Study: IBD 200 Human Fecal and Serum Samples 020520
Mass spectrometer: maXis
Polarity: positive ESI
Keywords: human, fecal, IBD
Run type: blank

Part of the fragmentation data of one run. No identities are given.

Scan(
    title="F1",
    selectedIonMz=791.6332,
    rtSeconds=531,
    Mz=np.array([184.0732, 185.0765, 787.6037, 788.6099]),
    height=np.array([100.0, 16.9, 10.7, 8.2])
)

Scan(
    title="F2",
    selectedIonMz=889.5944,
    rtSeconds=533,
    Mz=np.array([184.0741, 283.0083, 284.0008, 303.9994, 502.3354, 562.2570, 625.5135, 627.5314, 629.5503, 630.5573, 631.5507, 775.5234, 808.5862, 809.5769]),
    height=np.array([6.7, 8.8, 6.2, 5.8, 9.7, 9.0, 12.3, 10.8, 100.0, 41.1, 12.6, 5.7, 28.3, 8.6])
)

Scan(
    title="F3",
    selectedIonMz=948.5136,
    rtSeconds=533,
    Mz=np.array([184.0736, 325.0007, 625.5245, 749.5128, 784.5801, 786.5998, 795.6383, 808.5827, 809.5875, 810.5881, 811.5942, 866.5626]),
    height=np.array([7.6, 5.6, 4.1, 12.1, 4.7, 4.3, 3.9, 100.0, 44.2, 24.9, 5.7, 5.5])
)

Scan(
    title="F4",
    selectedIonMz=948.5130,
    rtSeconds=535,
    Mz=np.array([184.0712, 625.5025, 749.5089, 750.5266, 786.6107, 808.5836, 809.5779, 810.5923, 811.5913, 876.5641]),
    height=np.array([5.2, 4.1, 14.2, 3.9, 4.2, 100.0, 32.0, 13.4, 4.6, 5.0])
)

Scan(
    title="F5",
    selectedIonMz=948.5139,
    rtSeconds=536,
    Mz=np.array([86.0979, 146.9785, 184.0737, 325.0039, 502.3227, 626.5169, 749.5154, 750.5190, 786.6003, 808.5848, 809.5871, 810.5850, 811.5875, 948.5042]),
    height=np.array([5.1, 4.7, 13.4, 6.7, 5.2, 4.8, 44.0, 14.3, 6.5, 100.0, 68.0, 24.4, 6.4, 7.7])
)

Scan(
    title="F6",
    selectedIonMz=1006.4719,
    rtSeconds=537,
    Mz=np.array([749.5146, 750.5341, 808.5847, 809.5793, 810.5897, 822.6493, 876.5643]),
    height=np.array([9.0, 5.1, 100.0, 21.5, 19.0, 4.7, 6.9])
)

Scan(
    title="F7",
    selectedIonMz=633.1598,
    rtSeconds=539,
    Mz=np.array([356.0717, 357.0673, 598.3961, 629.5582]),
    height=np.array([100.0, 88.6, 58.1, 66.7])
)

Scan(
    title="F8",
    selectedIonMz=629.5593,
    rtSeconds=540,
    Mz=np.array([223.0656, 225.0437, 267.0000, 281.0500, 282.0513, 283.0445, 285.0106, 297.0801, 299.0603, 341.0138, 355.0667, 356.0733, 359.0272, 431.0769]),
    height=np.array([56.2, 24.4, 37.2, 23.9, 15.7, 17.0, 45.1, 18.6, 24.4, 18.3, 100.0, 15.2, 15.4, 16.7])
)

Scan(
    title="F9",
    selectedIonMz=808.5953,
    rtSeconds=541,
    Mz=np.array([86.0969, 146.9814, 184.0736, 185.0765, 603.5367, 604.5377, 625.5175, 626.5206, 627.5276, 749.5107, 750.5146, 751.5223]),
    height=np.array([10.1, 47.9, 100.0, 5.4, 18.0, 6.8, 44.7, 18.7, 6.7, 50.9, 23.7, 8.0])
)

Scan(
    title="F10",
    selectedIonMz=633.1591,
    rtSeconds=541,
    Mz=np.array([149.0444, 224.0665, 225.0608, 266.9950, 267.9238, 269.0074, 299.0683, 341.0089, 355.0616, 356.0725, 357.0672, 358.0680, 373.0994, 630.5646]),
    height=np.array([15.9, 15.5, 22.6, 13.8, 15.7, 15.3, 15.9, 13.1, 33.5, 28.2, 100.0, 22.8, 21.9, 15.9])
)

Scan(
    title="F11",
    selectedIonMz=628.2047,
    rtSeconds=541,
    Mz=np.array([149.0432, 207.0333, 223.0616, 266.9959, 281.0485, 285.0108, 299.0603, 301.0579, 355.0690, 356.0740, 357.0667, 359.0282, 371.0984, 429.0888]),
    height=np.array([9.0, 9.0, 20.7, 16.8, 19.2, 15.6, 21.9, 12.6, 100.0, 38.5, 9.1, 17.0, 26.0, 9.7])
)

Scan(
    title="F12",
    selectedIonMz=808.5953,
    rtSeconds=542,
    Mz=np.array([86.0965, 146.9820, 184.0730, 185.0760, 603.5358, 604.5375, 625.5178, 626.5213, 627.5253, 749.5100, 750.5159, 751.5185, 808.5832]),
    height=np.array([12.0, 42.3, 100.0, 3.3, 13.2, 7.4, 46.0, 20.5, 5.5, 52.5, 21.2, 8.8, 94.9])
)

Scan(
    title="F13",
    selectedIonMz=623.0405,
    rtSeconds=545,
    Mz=np.array([125.9911, 331.9516, 351.9617, 393.9707, 413.9746, 415.9700, 455.9894, 475.9947, 477.9890, 540.0082, 541.0138, 558.0170, 623.0318]),
    height=np.array([4.5, 4.1, 7.5, 15.3, 13.3, 11.1, 19.7, 15.4, 36.4, 94.7, 11.7, 25.3, 100.0])
)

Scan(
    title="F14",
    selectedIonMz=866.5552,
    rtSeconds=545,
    Mz=np.array([146.9803, 184.0727, 185.0806, 603.5336, 604.5432, 605.5477, 625.5130, 749.5137, 750.5121, 808.5822, 809.5875, 810.5892, 816.5563, 862.6223]),
    height=np.array([7.8, 44.1, 5.7, 8.4, 5.5, 6.7, 8.9, 22.4, 14.3, 100.0, 43.6, 11.5, 5.9, 6.4])
)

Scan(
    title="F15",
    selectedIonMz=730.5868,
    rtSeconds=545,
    Mz=np.array([166.0994, 179.0773, 184.0730, 307.2915, 339.2903, 340.2904, 348.9745, 610.5847, 686.4429]),
    height=np.array([5.4, 6.4, 100.0, 6.2, 31.0, 10.4, 5.5, 10.2, 5.4])
)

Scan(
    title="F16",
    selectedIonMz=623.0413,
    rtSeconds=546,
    Mz=np.array([331.9543, 332.9510, 393.9713, 413.9728, 415.9769, 455.9827, 457.9833, 475.9936, 477.9925, 496.0033, 540.0049, 541.0083, 558.0191, 623.0328]),
    height=np.array([10.7, 4.6, 21.8, 12.4, 8.1, 16.6, 4.6, 19.9, 33.2, 5.5, 85.0, 11.8, 26.7, 100.0])
)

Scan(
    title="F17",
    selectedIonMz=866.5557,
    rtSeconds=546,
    Mz=np.array([146.9811, 184.0724, 603.5374, 605.5582, 606.5571, 625.5124, 626.5135, 749.5112, 750.5126, 808.5830, 809.5851, 810.5901, 862.6464, 863.6315]),
    height=np.array([5.7, 47.2, 14.3, 4.8, 4.4, 19.4, 4.8, 26.1, 13.1, 100.0, 52.2, 20.4, 6.6, 6.0])
)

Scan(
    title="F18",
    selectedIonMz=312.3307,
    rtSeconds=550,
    Mz=np.array([74.0599, 81.0688, 83.0866, 86.0601, 88.0761, 95.0885, 102.0915, 103.0969, 105.0696, 186.1859]),
    height=np.array([23.1, 16.4, 13.7, 17.1, 48.7, 14.7, 100.0, 19.0, 17.1, 15.4])
)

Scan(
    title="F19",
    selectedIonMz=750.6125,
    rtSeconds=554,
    Mz=np.array([164.0101, 177.0965, 184.0733, 185.0718, 301.1387, 360.3295, 361.2762, 413.2664, 414.2690, 415.2675, 748.5764]),
    height=np.array([4.7, 5.1, 80.2, 7.0, 13.0, 5.3, 6.6, 100.0, 33.7, 9.2, 6.1])
)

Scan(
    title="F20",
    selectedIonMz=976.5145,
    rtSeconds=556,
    Mz=np.array([86.0965, 184.0745, 749.5068, 808.5810, 809.5896, 810.5805, 811.5916, 812.6264, 813.6072, 834.6006, 835.6023, 908.5105]),
    height=np.array([5.4, 5.1, 11.6, 100.0, 53.9, 10.5, 7.9, 5.9, 4.8, 9.0, 5.9, 5.6])
)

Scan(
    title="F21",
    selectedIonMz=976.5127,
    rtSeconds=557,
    Mz=np.array([86.0961, 184.0774, 625.5119, 626.5366, 749.5142, 775.5119, 808.5828, 809.5893, 810.5876, 811.5906, 813.6060, 834.5999]),
    height=np.array([6.9, 6.5, 5.3, 6.9, 20.5, 5.0, 100.0, 55.3, 19.1, 5.1, 7.5, 9.9])
)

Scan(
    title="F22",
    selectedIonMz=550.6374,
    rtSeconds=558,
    Mz=np.array([184.0748, 331.1504, 547.3641, 547.4728, 550.6298]),
    height=np.array([5.9, 4.2, 5.0, 5.1, 100.0])
)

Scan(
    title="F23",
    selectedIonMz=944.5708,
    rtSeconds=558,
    Mz=np.array([325.0048, 427.9120, 625.5141, 749.5164, 750.5101, 808.5869, 809.5846, 810.5968]),
    height=np.array([6.3, 5.4, 6.4, 14.4, 5.8, 100.0, 42.7, 12.6])
)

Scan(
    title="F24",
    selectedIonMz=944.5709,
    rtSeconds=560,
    Mz=np.array([146.9829, 325.0026, 625.5135, 626.5338, 749.5109, 750.5192, 782.5596, 808.5869, 809.5922, 810.5886, 927.5317, 941.4684]),
    height=np.array([5.6, 10.4, 5.3, 4.6, 27.9, 5.0, 4.4, 100.0, 34.4, 17.2, 5.0, 4.4])
)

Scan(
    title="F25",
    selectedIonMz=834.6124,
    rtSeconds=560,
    Mz=np.array([146.9821, 184.0729, 185.0764, 651.5319, 652.5413, 775.5247, 776.5309, 777.5440, 778.6049]),
    height=np.array([13.8, 100.0, 6.9, 12.6, 4.6, 16.4, 8.8, 4.0, 3.6])
)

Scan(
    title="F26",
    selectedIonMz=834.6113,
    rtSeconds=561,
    Mz=np.array([86.0970, 146.9811, 184.0734, 185.0755, 629.5479, 651.5332, 652.5390, 775.5261, 776.5305, 776.5912, 777.5333, 778.6083, 834.5997]),
    height=np.array([3.8, 16.2, 100.0, 6.3, 3.3, 21.9, 4.7, 21.0, 8.2, 3.1, 4.1, 3.4, 29.4])
)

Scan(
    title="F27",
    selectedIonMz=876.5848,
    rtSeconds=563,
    Mz=np.array([146.9815, 184.0733, 275.9694, 502.3267, 503.3285, 603.5279, 604.5433, 625.5056, 749.5146, 750.5165, 808.5841, 809.5879, 810.5929, 876.5793]),
    height=np.array([11.0, 100.0, 5.7, 5.7, 5.0, 5.2, 4.9, 5.7, 15.8, 6.6, 51.4, 33.5, 16.5, 5.2])
)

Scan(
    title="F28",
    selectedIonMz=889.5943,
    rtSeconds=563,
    Mz=np.array([341.3046, 363.3112, 603.5281, 605.5610, 627.5447, 629.5526, 630.5561, 631.5615, 775.5211, 775.5770, 809.5991, 834.6040, 835.5965, 887.5726]),
    height=np.array([10.5, 6.9, 9.4, 5.7, 5.5, 100.0, 33.6, 12.1, 9.7, 5.6, 13.5, 21.6, 16.7, 6.8])
)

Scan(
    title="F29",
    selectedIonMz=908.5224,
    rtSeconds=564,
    Mz=np.array([102.0929, 104.1071, 184.0721, 283.0190, 305.9805, 306.9846, 307.9808, 604.5448, 629.5496, 630.5545, 652.5255, 836.6037, 905.5336, 906.5172]),
    height=np.array([4.7, 4.4, 15.5, 52.8, 100.0, 22.5, 6.2, 4.7, 8.3, 4.8, 4.7, 6.2, 5.7, 8.6])
)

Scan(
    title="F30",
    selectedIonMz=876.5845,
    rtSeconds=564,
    Mz=np.array([146.9809, 184.0723, 305.9761, 311.1502, 370.2933, 506.3585, 625.5247, 749.5098, 750.5098, 808.5867, 809.5858, 810.6042, 819.5571, 874.6682]),
    height=np.array([4.5, 100.0, 4.5, 3.9, 4.5, 7.8, 11.3, 18.5, 6.8, 77.5, 31.1, 11.1, 4.5, 7.1])
)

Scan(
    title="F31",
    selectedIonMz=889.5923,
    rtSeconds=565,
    Mz=np.array([184.0705, 283.0235, 286.0009, 341.3114, 506.3628, 627.5215, 628.5330, 629.5473, 630.5538, 631.5699, 808.5873, 809.5829, 834.5905, 835.6003]),
    height=np.array([10.5, 9.9, 13.1, 7.6, 17.3, 7.9, 8.4, 100.0, 49.7, 11.1, 15.7, 7.3, 23.5, 12.7])
)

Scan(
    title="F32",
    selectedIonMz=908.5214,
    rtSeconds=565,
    Mz=np.array([184.0734, 283.0191, 284.0214, 289.9794, 303.9896, 305.9810, 306.9817, 307.9720, 528.3445, 603.5385, 629.5639, 651.5328, 836.6070, 906.5148]),
    height=np.array([23.5, 39.4, 6.4, 3.4, 7.9, 100.0, 12.4, 4.9, 8.2, 4.7, 5.5, 4.1, 3.7, 6.3])
)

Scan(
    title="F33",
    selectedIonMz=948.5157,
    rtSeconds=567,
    Mz=np.array([86.0958, 146.9830, 184.0748, 749.5137, 750.5072, 782.5725, 786.6035, 808.5823, 809.5845, 810.5925, 834.5948, 835.6048, 908.5240, 948.5220]),
    height=np.array([8.9, 13.6, 10.2, 12.3, 7.3, 8.9, 16.5, 100.0, 47.9, 26.3, 8.2, 8.3, 5.6, 7.7])
)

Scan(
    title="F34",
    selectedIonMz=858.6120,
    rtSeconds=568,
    Mz=np.array([86.0969, 146.9830, 184.0732, 185.0758, 603.5363, 653.5588, 675.5320, 676.5378, 799.5274, 808.5822, 809.5876, 854.6379, 854.6885, 856.6352]),
    height=np.array([11.7, 11.6, 100.0, 5.9, 11.2, 3.6, 17.4, 7.6, 11.2, 13.8, 5.4, 4.5, 4.7, 5.0])
)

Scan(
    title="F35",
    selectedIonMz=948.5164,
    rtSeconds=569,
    Mz=np.array([146.9814, 324.9985, 749.4979, 750.5120, 782.5782, 786.5980, 806.5717, 808.5823, 809.5942, 810.6004, 834.6129, 835.5954, 837.6752, 866.5275]),
    height=np.array([7.2, 9.9, 6.2, 9.7, 8.8, 13.3, 7.0, 100.0, 56.1, 18.6, 18.0, 5.8, 7.7, 5.3])
)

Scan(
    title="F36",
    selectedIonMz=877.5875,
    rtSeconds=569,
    Mz=np.array([86.0954, 146.9831, 184.0733, 185.0731, 277.9666, 305.9712, 502.3244, 506.3670, 625.5128, 749.5095, 807.6268, 808.5845, 809.5847, 810.5928]),
    height=np.array([5.5, 8.3, 100.0, 9.7, 5.2, 4.8, 5.9, 7.3, 8.3, 19.8, 5.4, 56.2, 41.0, 15.1])
)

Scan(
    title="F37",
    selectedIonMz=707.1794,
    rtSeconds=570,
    Mz=np.array([184.0723, 225.0584, 269.0005, 281.0491, 299.0674, 343.0148, 355.0706, 356.0707, 357.0700, 361.0152, 371.0988, 373.1027, 431.0978, 707.1713]),
    height=np.array([2.9, 1.9, 2.3, 2.1, 2.0, 1.9, 3.5, 3.4, 3.4, 2.6, 3.2, 2.0, 2.1, 100.0])
)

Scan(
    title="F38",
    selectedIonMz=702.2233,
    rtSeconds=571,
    Mz=np.array([184.0744, 223.0639, 281.0515, 285.0099, 299.0636, 341.0195, 355.0718, 356.0702, 357.0710, 359.0312, 371.0958, 372.1021, 429.0932, 430.0835]),
    height=np.array([22.5, 46.9, 17.2, 19.7, 23.7, 16.4, 100.0, 30.0, 19.1, 21.3, 32.2, 15.7, 27.1, 13.8])
)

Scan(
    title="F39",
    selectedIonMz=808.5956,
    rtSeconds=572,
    Mz=np.array([146.9821, 184.0734, 185.0766, 625.5194, 749.5107, 750.5147, 808.5848]),
    height=np.array([6.2, 100.0, 3.4, 6.7, 6.5, 3.3, 11.6])
)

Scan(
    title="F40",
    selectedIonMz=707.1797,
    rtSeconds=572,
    Mz=np.array([73.0478, 184.0711, 223.0658, 225.0401, 281.0558, 301.0572, 355.0672, 356.0768, 357.0625, 359.0277, 360.0276, 361.0269, 371.1022, 707.1701]),
    height=np.array([2.9, 5.4, 2.3, 2.2, 1.6, 2.2, 4.6, 2.6, 4.4, 3.8, 2.4, 1.8, 3.8, 100.0])
)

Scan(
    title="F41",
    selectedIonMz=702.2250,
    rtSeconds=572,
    Mz=np.array([184.0735, 223.0652, 281.0491, 299.0634, 313.2668, 341.0175, 355.0687, 356.0689, 357.0652, 359.0316, 360.0269, 371.1002, 429.0885, 445.1171]),
    height=np.array([40.9, 67.8, 30.2, 30.9, 18.8, 45.5, 100.0, 44.3, 40.6, 32.7, 18.9, 33.0, 49.3, 27.0])
)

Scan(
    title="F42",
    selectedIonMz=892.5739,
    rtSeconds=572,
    Mz=np.array([502.3309, 629.5507, 630.5549, 651.5393, 749.5278, 775.5249, 808.5834, 809.5873, 834.6047, 835.6052, 836.5971, 836.6568, 890.5178, 892.5641]),
    height=np.array([7.7, 100.0, 31.1, 9.5, 4.5, 8.9, 22.6, 14.8, 31.0, 26.3, 9.8, 5.4, 7.8, 11.3])
)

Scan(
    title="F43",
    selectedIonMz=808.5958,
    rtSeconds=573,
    Mz=np.array([146.9819, 184.0734, 185.0764, 625.5197, 749.5099, 750.5139, 808.5840]),
    height=np.array([5.3, 100.0, 4.2, 6.1, 6.1, 3.1, 10.3])
)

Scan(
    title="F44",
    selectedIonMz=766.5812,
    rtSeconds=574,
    Mz=np.array([146.9815, 184.0728, 185.0744, 186.0772, 209.0757, 409.2730, 627.5421, 707.5032, 708.5064, 710.5138, 762.5699, 763.6083, 764.5841, 766.5754]),
    height=np.array([3.8, 100.0, 8.5, 5.4, 4.2, 3.4, 3.9, 8.2, 4.8, 3.5, 4.1, 3.4, 4.8, 12.6])
)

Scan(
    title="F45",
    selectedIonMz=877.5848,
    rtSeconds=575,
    Mz=np.array([86.0940, 146.9814, 184.0728, 305.9834, 625.5264, 626.5076, 749.5097, 750.5180, 808.5892, 809.5853, 809.6389, 809.6876, 810.5944, 874.6718]),
    height=np.array([8.7, 13.5, 100.0, 9.5, 23.6, 5.8, 19.0, 8.6, 90.3, 37.9, 10.9, 6.8, 26.0, 7.7])
)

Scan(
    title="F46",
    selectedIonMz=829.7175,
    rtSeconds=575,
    Mz=np.array([86.0963, 125.0000, 146.9816, 184.0726, 185.0785, 629.5558, 630.5568, 651.5353, 652.5323, 774.5677, 775.5267, 776.5272]),
    height=np.array([6.8, 3.1, 17.3, 100.0, 8.4, 8.1, 3.5, 34.8, 7.8, 4.2, 38.3, 10.9])
)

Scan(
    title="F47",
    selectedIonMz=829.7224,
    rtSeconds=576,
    Mz=np.array([86.0967, 146.9822, 184.0733, 185.0766, 506.3566, 629.5561, 630.5514, 651.5319, 652.5334, 652.6027, 775.5295, 776.5291]),
    height=np.array([6.0, 16.6, 100.0, 11.3, 6.6, 8.4, 3.6, 29.8, 6.8, 3.4, 35.3, 5.6])
)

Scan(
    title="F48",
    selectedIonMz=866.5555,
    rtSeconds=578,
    Mz=np.array([146.9787, 184.0748, 237.1092, 603.5321, 605.5580, 625.5135, 749.5162, 750.5073, 751.5247, 808.5854, 809.5884, 810.5865, 862.6625, 864.6616]),
    height=np.array([6.5, 46.5, 6.5, 11.7, 7.7, 10.9, 18.1, 12.8, 6.7, 100.0, 33.6, 13.7, 6.3, 6.3])
)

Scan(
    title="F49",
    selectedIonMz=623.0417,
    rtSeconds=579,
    Mz=np.array([289.9413, 351.9560, 352.9493, 353.9571, 393.9696, 413.9768, 415.9773, 455.9872, 475.9928, 477.9886, 540.0069, 541.0154, 558.0182, 623.0323]),
    height=np.array([6.7, 6.0, 4.7, 7.0, 19.3, 15.1, 14.5, 14.4, 28.9, 38.8, 100.0, 6.7, 31.0, 95.5])
)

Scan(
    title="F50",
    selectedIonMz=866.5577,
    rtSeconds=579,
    Mz=np.array([184.0724, 305.9766, 578.3438, 603.5327, 605.5491, 625.5255, 749.5291, 750.5142, 808.5858, 809.5852, 810.5837, 863.6283, 864.6517, 866.5504]),
    height=np.array([44.5, 9.9, 5.9, 7.5, 11.1, 9.1, 23.3, 10.4, 100.0, 27.9, 16.4, 6.1, 8.7, 21.7])
)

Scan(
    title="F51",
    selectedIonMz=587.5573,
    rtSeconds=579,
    Mz=np.array([123.0423, 184.8913, 198.9959, 585.4297, 587.5490]),
    height=np.array([6.5, 5.1, 5.8, 5.7, 100.0])
)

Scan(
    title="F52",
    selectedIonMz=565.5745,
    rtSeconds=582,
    Mz=np.array([184.8849, 189.0518, 237.1097, 251.0881, 281.2915, 282.2801, 283.2840, 299.3079, 309.3268, 310.3096, 311.3098, 327.3329, 563.3964]),
    height=np.array([7.5, 5.8, 5.7, 5.0, 7.4, 100.0, 33.2, 15.7, 15.1, 60.7, 5.8, 22.9, 10.3])
)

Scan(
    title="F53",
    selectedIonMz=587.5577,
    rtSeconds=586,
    Mz=np.array([121.0611, 132.9901, 388.2042, 558.0217]),
    height=np.array([48.4, 50.0, 55.7, 100.0])
)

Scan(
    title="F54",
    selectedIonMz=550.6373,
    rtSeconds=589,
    Mz=np.array([123.0414, 184.0688, 209.0788, 249.1362, 295.1527, 323.1401, 383.2014, 547.3313, 550.6291]),
    height=np.array([3.8, 3.8, 4.3, 3.4, 4.7, 3.7, 5.4, 4.3, 100.0])
)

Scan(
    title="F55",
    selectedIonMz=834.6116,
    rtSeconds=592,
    Mz=np.array([86.0963, 146.9819, 184.0730, 629.5532, 630.5542, 651.5338, 652.5365, 652.6038, 775.5250, 776.5262, 776.6009, 777.5253, 778.6083, 834.5999]),
    height=np.array([12.3, 30.4, 50.9, 13.0, 7.4, 47.6, 17.5, 6.8, 46.3, 25.0, 9.9, 7.9, 5.7, 100.0])
)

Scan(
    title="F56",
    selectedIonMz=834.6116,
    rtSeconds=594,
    Mz=np.array([86.0960, 146.9816, 184.0729, 629.5526, 651.5309, 652.5374, 652.5986, 653.5367, 775.5278, 776.5297, 776.5896, 777.5388, 777.5982, 778.6093]),
    height=np.array([15.2, 46.8, 100.0, 17.8, 81.1, 36.2, 9.8, 12.7, 72.4, 38.7, 16.7, 12.1, 7.1, 9.5])
)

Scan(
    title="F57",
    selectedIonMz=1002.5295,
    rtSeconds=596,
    Mz=np.array([86.0974, 225.0852, 316.2361, 590.6532, 652.5424, 775.5157, 808.5862, 810.5959, 834.5999, 835.5356, 835.5972, 836.6028, 836.6700]),
    height=np.array([9.2, 5.2, 9.0, 5.8, 5.0, 8.1, 11.9, 9.8, 100.0, 6.1, 60.2, 15.4, 7.6])
)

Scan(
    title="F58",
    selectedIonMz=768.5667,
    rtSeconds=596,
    Mz=np.array([86.0978, 178.9972, 181.0809, 184.0728, 185.0724, 214.9812, 341.3087, 342.7951, 587.5037, 627.5330, 628.5354, 707.4952, 766.5682, 768.5757]),
    height=np.array([4.5, 4.1, 4.4, 100.0, 5.2, 4.0, 3.9, 4.0, 4.5, 19.9, 6.4, 13.2, 5.5, 5.0])
)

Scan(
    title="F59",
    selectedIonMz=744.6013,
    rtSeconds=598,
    Mz=np.array([73.0463, 184.0738, 221.0833, 281.0486, 282.0577, 299.0614, 300.0626, 301.0625, 341.0186, 343.0147, 356.0684, 359.0258, 360.0346, 744.5925]),
    height=np.array([4.6, 100.0, 3.5, 11.6, 4.6, 12.5, 3.7, 4.5, 4.4, 3.5, 6.8, 6.2, 3.5, 6.8])
)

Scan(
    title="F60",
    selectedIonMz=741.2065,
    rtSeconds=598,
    Mz=np.array([147.0643, 149.0461, 184.0734, 221.0798, 239.0955, 281.0494, 282.0524, 299.0591, 300.0670, 341.0155, 344.9770, 360.0328, 361.0311, 415.0378]),
    height=np.array([9.9, 12.4, 100.0, 19.8, 16.7, 20.8, 9.3, 48.8, 15.8, 29.2, 10.3, 9.9, 10.1, 26.7])
)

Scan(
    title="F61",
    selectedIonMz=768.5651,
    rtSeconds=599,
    Mz=np.array([81.0723, 184.0728, 237.1077, 279.2628, 341.3023, 431.2799, 457.2406, 626.5198, 627.5375, 628.5388, 629.5414, 707.5072, 708.4995, 766.5875]),
    height=np.array([6.4, 100.0, 4.4, 3.9, 5.2, 4.7, 3.6, 3.9, 9.7, 14.0, 9.1, 3.8, 6.5, 6.3])
)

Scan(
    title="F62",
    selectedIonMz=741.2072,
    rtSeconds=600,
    Mz=np.array([146.9813, 184.0746, 221.0820, 281.0515, 282.0522, 295.1113, 299.0668, 300.0617, 307.1507, 341.0175, 355.0717, 356.0729, 359.0302, 416.0407]),
    height=np.array([6.4, 100.0, 6.7, 18.1, 6.6, 6.9, 11.3, 12.0, 7.3, 8.1, 16.3, 7.5, 14.9, 6.2])
)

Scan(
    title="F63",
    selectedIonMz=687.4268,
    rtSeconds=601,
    Mz=np.array([123.0408, 137.0613, 251.1273, 277.1613, 325.1622, 519.2549, 605.0011, 685.3867, 685.4388, 687.4219]),
    height=np.array([8.8, 4.9, 4.3, 4.9, 4.3, 4.7, 4.5, 4.4, 34.6, 100.0])
)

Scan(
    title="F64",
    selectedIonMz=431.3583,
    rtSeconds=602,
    Mz=np.array([137.0584, 149.0594, 151.0748, 163.1116, 165.0911, 167.0694, 177.0901, 179.0692, 181.0878, 184.0711, 189.0900, 193.0847, 207.1000, 231.1397]),
    height=np.array([22.6, 8.7, 54.0, 8.4, 33.5, 100.0, 8.5, 16.4, 8.8, 9.2, 19.8, 13.9, 16.3, 15.5])
)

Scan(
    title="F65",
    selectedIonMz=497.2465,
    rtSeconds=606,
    Mz=np.array([181.0855, 187.0367, 188.0400, 453.3336, 454.3397, 455.3504, 495.2658]),
    height=np.array([3.8, 100.0, 16.8, 20.2, 7.5, 3.9, 4.3])
)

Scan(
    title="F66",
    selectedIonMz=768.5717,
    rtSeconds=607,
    Mz=np.array([80.9473, 123.1186, 124.9983, 184.0737, 194.9961, 223.0872, 279.2717, 281.1101, 291.0814, 310.3122, 341.3002, 627.5355, 628.5472, 707.4969]),
    height=np.array([6.5, 6.7, 5.6, 100.0, 6.9, 5.6, 6.8, 6.6, 5.8, 7.3, 6.4, 15.3, 8.9, 7.2])
)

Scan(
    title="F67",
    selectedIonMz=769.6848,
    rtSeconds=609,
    Mz=np.array([123.0377, 184.0739, 185.0770, 283.0785, 341.3100, 369.1872, 453.3310, 627.5318, 628.5283, 629.5480, 769.6832]),
    height=np.array([4.1, 100.0, 7.6, 3.3, 3.6, 3.4, 3.4, 9.7, 5.0, 3.3, 11.9])
)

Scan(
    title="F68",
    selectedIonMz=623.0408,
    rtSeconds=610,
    Mz=np.array([311.9500, 331.9489, 373.9676, 393.9705, 413.9820, 415.9722, 455.9893, 457.9773, 475.9966, 477.9934, 540.0079, 541.0092, 558.0152, 623.0326]),
    height=np.array([6.4, 9.4, 6.1, 15.3, 11.4, 9.2, 12.9, 6.0, 19.5, 38.6, 84.4, 12.2, 25.2, 100.0])
)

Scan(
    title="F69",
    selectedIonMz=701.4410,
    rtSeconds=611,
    Mz=np.array([184.0798, 223.0981, 306.2236, 329.1640, 355.0764, 604.5527, 701.4316]),
    height=np.array([4.3, 4.7, 3.7, 4.1, 4.5, 3.9, 100.0])
)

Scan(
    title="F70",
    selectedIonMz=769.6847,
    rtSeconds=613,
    Mz=np.array([64.9783, 124.9986, 146.9846, 184.0730, 185.0710, 197.0082, 247.0173, 309.1263, 369.1953, 627.5259, 628.5309, 708.4897, 769.6746]),
    height=np.array([5.1, 8.6, 5.2, 100.0, 5.2, 4.4, 4.4, 5.8, 4.5, 10.8, 6.4, 4.6, 19.7])
)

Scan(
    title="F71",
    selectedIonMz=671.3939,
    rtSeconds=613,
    Mz=np.array([285.1404, 311.1443, 338.3409, 669.5031, 671.3862]),
    height=np.array([6.4, 5.6, 8.1, 5.1, 100.0])
)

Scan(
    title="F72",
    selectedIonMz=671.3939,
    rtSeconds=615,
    Mz=np.array([184.0743, 237.1125, 251.1277, 269.1435, 281.0957, 521.2599, 671.3854]),
    height=np.array([5.2, 4.9, 5.8, 5.6, 5.6, 5.7, 100.0])
)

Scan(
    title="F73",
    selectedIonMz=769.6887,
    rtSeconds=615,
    Mz=np.array([119.0861, 178.9985, 184.0719, 253.1049, 263.0940, 263.1647, 267.1152, 296.1526, 369.1669, 613.4973, 627.5457, 766.5723]),
    height=np.array([5.7, 10.4, 100.0, 7.6, 4.8, 5.8, 4.8, 4.6, 4.7, 4.7, 11.2, 6.5])
)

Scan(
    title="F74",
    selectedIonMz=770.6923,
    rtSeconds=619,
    Mz=np.array([179.0066, 184.0735, 185.0791, 229.0004, 271.1183, 309.1865, 341.2339, 437.1965, 627.4766, 627.5288, 628.5488]),
    height=np.array([4.0, 100.0, 4.7, 4.4, 4.0, 4.0, 4.2, 4.8, 4.7, 7.9, 5.2])
)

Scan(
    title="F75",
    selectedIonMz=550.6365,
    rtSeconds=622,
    Mz=np.array([123.0420, 179.1077, 195.0661, 209.0768, 219.1003, 295.1487, 351.1757, 547.3347, 547.3812, 548.3804]),
    height=np.array([100.0, 81.7, 85.3, 93.9, 82.9, 71.9, 87.8, 95.1, 95.1, 93.9])
)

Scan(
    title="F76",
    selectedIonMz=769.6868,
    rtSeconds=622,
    Mz=np.array([179.0022, 184.0726, 185.0761, 195.0131, 196.0137, 311.1544, 365.2047, 371.0171, 445.3665, 627.5305, 766.5837, 769.6755]),
    height=np.array([8.7, 100.0, 5.1, 5.0, 5.0, 5.2, 6.1, 5.7, 5.7, 8.0, 7.0, 19.2])
)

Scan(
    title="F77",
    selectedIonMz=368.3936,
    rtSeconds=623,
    Mz=np.array([71.0864, 88.0747, 95.0865, 100.0739, 102.0887, 116.1080, 128.1075, 149.1305, 221.1157, 237.1092, 267.0019, 309.1304, 312.3260, 368.3888]),
    height=np.array([5.2, 13.0, 6.9, 5.0, 7.0, 6.0, 5.4, 4.5, 4.1, 4.0, 3.8, 6.1, 5.8, 100.0])
)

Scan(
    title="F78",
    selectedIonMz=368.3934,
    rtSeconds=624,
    Mz=np.array([74.0584, 81.0722, 88.0760, 95.0863, 102.0917, 109.1005, 114.0919, 116.0999, 125.0969, 130.1214, 242.2457, 270.2787, 281.0503, 368.3883]),
    height=np.array([5.5, 5.8, 13.3, 6.5, 19.7, 3.1, 7.3, 4.4, 4.7, 4.4, 3.2, 3.3, 3.2, 100.0])
)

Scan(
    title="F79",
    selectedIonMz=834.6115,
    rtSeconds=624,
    Mz=np.array([86.0956, 146.9821, 184.0743, 366.2120, 629.5500, 630.5518, 651.5320, 652.5355, 653.5453, 775.5327, 776.5339, 777.5443, 778.6102, 834.6024]),
    height=np.array([4.9, 11.9, 22.7, 4.5, 5.0, 9.3, 35.5, 26.2, 6.2, 40.8, 28.1, 5.9, 4.4, 100.0])
)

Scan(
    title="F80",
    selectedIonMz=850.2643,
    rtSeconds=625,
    Mz=np.array([223.0651, 281.0541, 297.0828, 299.0610, 355.0704, 356.0699, 357.0682, 359.0298, 371.1019, 372.1021, 429.0876, 431.0847, 445.1149, 446.1219]),
    height=np.array([24.4, 13.6, 16.2, 17.4, 100.0, 38.1, 24.1, 12.9, 66.6, 24.4, 33.6, 15.2, 19.2, 14.6])
)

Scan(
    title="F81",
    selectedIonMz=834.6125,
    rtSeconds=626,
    Mz=np.array([86.0957, 146.9821, 184.0732, 491.2587, 511.2603, 629.5525, 630.5546, 651.5314, 652.5337, 653.5293, 775.5244, 776.5309, 777.5247, 777.6092]),
    height=np.array([10.1, 68.4, 55.6, 16.7, 10.1, 18.5, 10.0, 82.7, 58.6, 13.6, 100.0, 59.2, 12.9, 11.9])
)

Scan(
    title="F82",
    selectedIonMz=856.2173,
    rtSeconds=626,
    Mz=np.array([73.0458, 184.0729, 224.0672, 355.0705, 356.0719, 357.0679, 358.0687, 371.1055, 372.1028, 373.1006, 430.0929, 431.0942, 446.1172, 856.2123]),
    height=np.array([10.5, 16.3, 11.1, 70.1, 49.8, 37.6, 18.6, 13.5, 32.0, 33.6, 15.4, 12.0, 17.3, 100.0])
)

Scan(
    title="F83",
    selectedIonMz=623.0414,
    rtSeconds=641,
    Mz=np.array([123.0417, 331.9567, 351.9631, 353.9569, 393.9678, 415.9753, 455.9871, 457.9826, 475.9915, 477.9887, 540.0076, 541.0059, 558.0179, 623.0323]),
    height=np.array([7.6, 12.8, 8.5, 8.1, 12.5, 11.5, 20.3, 8.8, 22.2, 58.6, 100.0, 9.5, 37.7, 99.3])
)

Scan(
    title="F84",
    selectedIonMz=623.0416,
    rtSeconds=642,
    Mz=np.array([331.9531, 351.9610, 353.9590, 354.9398, 393.9690, 413.9781, 415.9734, 455.9871, 457.9875, 475.9912, 477.9909, 540.0057, 541.0112, 558.0177]),
    height=np.array([13.8, 6.0, 5.6, 5.3, 23.5, 13.4, 12.0, 9.4, 5.1, 12.0, 35.7, 100.0, 10.9, 18.9])
)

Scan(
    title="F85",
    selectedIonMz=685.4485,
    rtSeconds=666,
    Mz=np.array([148.9822, 174.0830, 179.0682, 281.1409, 283.1108, 293.1362, 397.1796, 637.4350, 682.5667, 683.5206]),
    height=np.array([81.9, 81.9, 79.1, 87.5, 91.6, 80.6, 81.9, 100.0, 88.9, 86.1])
)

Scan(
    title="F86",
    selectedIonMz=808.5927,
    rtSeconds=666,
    Mz=np.array([146.9790, 184.0736, 185.0782, 200.9549, 209.0788, 603.5336, 625.5212, 627.5303, 749.5146, 750.5054, 750.9802, 808.5828]),
    height=np.array([8.8, 100.0, 4.9, 4.1, 3.6, 3.8, 16.3, 4.4, 22.3, 5.5, 3.2, 28.1])
)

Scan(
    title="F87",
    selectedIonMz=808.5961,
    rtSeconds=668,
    Mz=np.array([146.9841, 184.0718, 185.0782, 216.9213, 374.2212, 449.1647, 603.5309, 625.5137, 626.5145, 627.5292, 749.5085, 750.5059, 751.5172, 808.5875]),
    height=np.array([7.3, 100.0, 3.8, 5.0, 4.0, 3.5, 3.7, 11.3, 6.0, 5.2, 13.3, 8.6, 3.4, 23.3])
)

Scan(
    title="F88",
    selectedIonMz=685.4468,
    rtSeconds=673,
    Mz=np.array([137.0598, 209.0787, 237.1145, 243.9403, 251.1281, 267.1156, 295.1521, 327.1427, 330.1757, 342.9897, 425.2102, 683.3287, 683.6061, 685.4370]),
    height=np.array([0.6, 0.6, 0.8, 0.6, 0.6, 0.8, 0.8, 0.5, 0.5, 0.7, 0.6, 1.0, 0.9, 100.0])
)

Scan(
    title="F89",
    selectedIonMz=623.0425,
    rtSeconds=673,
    Mz=np.array([80.9480, 145.0221, 179.1048, 237.1091, 269.1028, 337.1650, 396.9843, 415.9797, 475.9975, 477.9892, 540.0071, 558.0228, 621.3539, 621.4027]),
    height=np.array([12.3, 10.5, 11.9, 11.6, 10.4, 10.5, 13.0, 11.5, 14.3, 40.1, 100.0, 22.5, 13.5, 17.8])
)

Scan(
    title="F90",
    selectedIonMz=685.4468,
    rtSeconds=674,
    Mz=np.array([685.4364]),
    height=np.array([100.0])
)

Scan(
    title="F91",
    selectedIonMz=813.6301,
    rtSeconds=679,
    Mz=np.array([146.9814, 184.0727, 185.0816, 197.0774, 335.1065, 409.2146, 627.5166, 685.4410, 686.4571, 809.5767, 810.5959, 811.5963, 813.6215]),
    height=np.array([6.4, 100.0, 4.0, 3.2, 3.3, 4.3, 4.3, 4.8, 3.2, 6.3, 5.3, 4.6, 11.7])
)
